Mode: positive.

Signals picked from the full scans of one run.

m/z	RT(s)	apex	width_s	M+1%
485.357	134	1.0e4	2	33
255.942	135	1.3e4	2	-
606.316	135	2.9e3	3	70
586.336	136	1.1e4	2	55
221.090	136	9.1e3	1	-
229.152	136	9.0e3	5	-
480.261	136	6.3e3	2	48
403.876	136	5.3e3	2	54
173.928	136	3.4e3	57	-
176.554	136	5.4e3	200	-
536.809	136	3.2e3	3	67
236.070	136	6.7e3	8	-
126.990	136	5.0e3	72	-
304.176	136	3.2e3	2	-
129.979	137	4.2e3	34	-
555.793	137	1.0e4	2	52
383.513	137	3.5e3	2	66
331.142	137	3.3e3	2	-
415.733	137	9.6e3	2	13
370.863	137	5.1e3	3	-
301.074	137	3.1e3	14	-
359.656	137	3.1e3	1	34
340.683	138	8.8e3	4	35
231.907	138	5.2e3	2	-
446.260	138	4.2e3	5	-
500.922	138	3.3e3	2	75
282.907	138	2.9e3	3	-
239.149	138	1.6e4	2	11
262.133	138	1.2e4	3	15
257.975	138	7.1e3	4	-
201.109	138	3.3e3	1	-
392.956	138	3.2e3	2	-
241.976	138	2.8e3	3	-
136.061	138	1.1e4	3	-
320.079	138	7.6e3	3	-
360.018	138	3.9e3	2	-
371.120	138	3.8e3	2	-
236.999	138	4.6e3	16	-
353.218	138	3.7e3	4	-
255.945	139	1.4e4	9	-
272.933	139	7.4e3	18	-
218.977	139	4.3e3	2	-
569.312	139	3.1e3	3	-
428.230	139	2.8e3	2	-
551.559	139	4.4e3	2	-
569.068	139	3.6e3	1	-
734.738	139	2.8e3	2	99
551.304	139	4.0e3	4	97
348.176	140	6.4e3	2	-
116.069	140	4.2e3	4	-
302.195	140	3.9e3	2	-
657.378	140	3.5e3	2	81
170.060	140	1.8e4	2	14
159.091	140	1.4e4	2	-
117.057	140	1.2e4	2	-
289.049	140	1.0e4	2	-
132.081	140	1.0e4	2	-
115.054	140	9.5e3	2	-
130.065	140	6.7e3	2	-
142.065	140	6.2e3	2	-
306.039	140	4.7e3	2	-
498.270	140	3.8e3	3	-
284.071	140	3.0e3	2	-
160.075	140	2.9e3	2	-
438.586	141	2.3e4	2	71
622.329	141	9.5e3	2	-
622.074	141	6.9e3	2	85
227.081	141	6.9e3	2	-
498.065	141	6.0e3	2	-
498.263	141	3.6e3	3	-
373.003	141	3.4e3	3	-
442.989	141	3.2e3	2	80
451.235	141	3.1e3	2	73
590.315	141	3.9e3	3	-
622.827	141	3.0e3	2	-
621.854	141	4.9e3	2	-
416.243	141	3.7e3	3	-
515.778	141	3.5e3	2	67
427.556	141	3.5e3	2	-
487.768	142	3.3e3	2	-
325.519	142	4.6e3	2	-
236.073	142	5.8e3	5	-
386.629	142	5.2e3	2	37
734.304	142	3.7e3	1	-
578.271	143	3.0e3	2	-
577.259	143	8.9e3	2	-
218.151	143	8.0e3	84	-
257.979	143	6.4e3	2	-
475.257	143	6.4e3	2	62
297.167	143	4.8e3	2	36
633.334	143	4.1e3	2	87
475.506	143	5.4e3	3	-
114.091	143	4.8e3	3	-
332.180	143	2.9e3	2	-
682.373	143	4.3e3	2	67
358.206	143	3.2e3	2	-
281.110	144	3.7e3	3	-
480.777	144	3.4e3	2	59
532.778	144	3.1e3	2	-
692.046	144	8.5e3	2	118
448.250	144	3.6e3	2	73
456.236	144	2.9e3	2	53
304.491	144	2.9e3	3	-
321.063	144	5.1e3	2	-
459.240	144	4.0e3	2	-
590.303	145	4.1e3	2	-
204.125	145	2.9e3	2	-
590.048	145	2.8e3	2	88
236.070	145	5.3e3	5	-
299.171	145	3.6e3	3	-
442.558	145	2.2e4	2	71
261.143	145	7.5e3	2	-
437.568	145	7.4e3	2	79
655.850	145	5.0e3	2	65
384.770	145	4.7e3	2	46
332.174	145	4.0e3	2	-
596.321	145	3.6e3	2	60
329.697	145	3.5e3	3	49
450.217	145	3.1e3	2	72
362.190	146	6.7e3	2	-
265.143	146	3.5e3	2	-
457.222	146	2.9e3	2	-
241.976	146	2.9e3	6	-
218.974	146	4.8e3	6	-
321.129	146	4.8e3	1	-
300.200	146	3.5e3	2	-
256.954	146	3.1e3	17	-
527.783	147	1.4e4	2	49
364.844	147	5.2e3	2	58
155.154	147	1.2e4	2	12
403.886	147	1.6e4	3	63
316.211	147	1.3e4	2	-
605.326	147	9.4e3	2	61
372.460	147	7.1e3	2	33
372.712	147	6.2e3	2	-
496.276	147	5.6e3	2	89
317.668	147	3.4e3	2	-
416.534	148	3.8e3	2	77
257.975	148	5.9e3	3	-
473.900	149	3.2e3	1	-
256.958	149	3.0e3	4	-
461.249	149	7.5e3	2	72
301.119	149	6.2e3	4	-
691.366	149	3.6e3	2	69
309.177	149	3.4e3	1	32
177.950	149	5.4e3	7	-
333.877	149	5.0e3	2	-
384.773	149	2.1e4	2	46
244.155	149	6.4e3	3	-
768.532	149	4.1e3	2	42
174.021	150	1.5e4	3	-
541.260	150	3.9e3	3	52
274.965	150	3.4e3	16	-
407.150	150	3.2e3	2	41
279.092	150	7.0e3	19	22
467.597	150	6.2e3	2	-
198.940	151	1.8e4	1	-
318.878	151	1.3e4	2	-
188.917	151	1.0e4	1	-
88.022	151	9.5e3	2	-
231.907	151	9.3e3	10	-
120.080	151	8.4e3	2	-
100.111	151	8.1e3	1	-
77.038	151	5.3e3	1	-
216.950	151	3.2e3	26	-
167.013	151	2.3e4	107	-
169.045	151	4.7e3	165	-
129.979	151	4.5e3	91	-
282.907	151	3.3e3	12	-
255.945	152	1.7e4	25	-
585.374	152	1.2e4	3	-
118.122	152	7.1e3	32	-
293.191	152	4.9e3	2	31
510.584	152	1.9e4	2	83
177.953	152	5.6e3	42	-
236.999	152	4.6e3	10	-
523.233	152	3.2e3	2	71
295.128	152	4.3e3	2	-
255.010	152	3.2e3	20	-
154.005	152	3.2e3	110	-
396.875	153	1.6e4	2	9
397.204	153	9.7e3	2	41
257.975	153	6.1e3	2	-
263.138	153	1.3e4	2	-
130.158	153	3.6e3	8	-
460.924	153	3.1e3	2	84
344.227	153	2.1e4	2	13
272.933	153	8.3e3	15	-
365.158	153	5.7e3	2	28
139.018	154	1.0e4	169	-
236.070	154	4.6e3	6	-
346.141	154	2.9e3	2	-
481.222	154	2.9e3	3	57
236.073	155	4.5e3	11	-
463.908	155	3.8e3	2	87
653.330	155	3.7e3	2	-
372.218	155	5.4e3	3	37
491.750	155	4.4e3	2	59
526.046	155	4.1e3	3	85
377.550	155	1.5e4	2	61
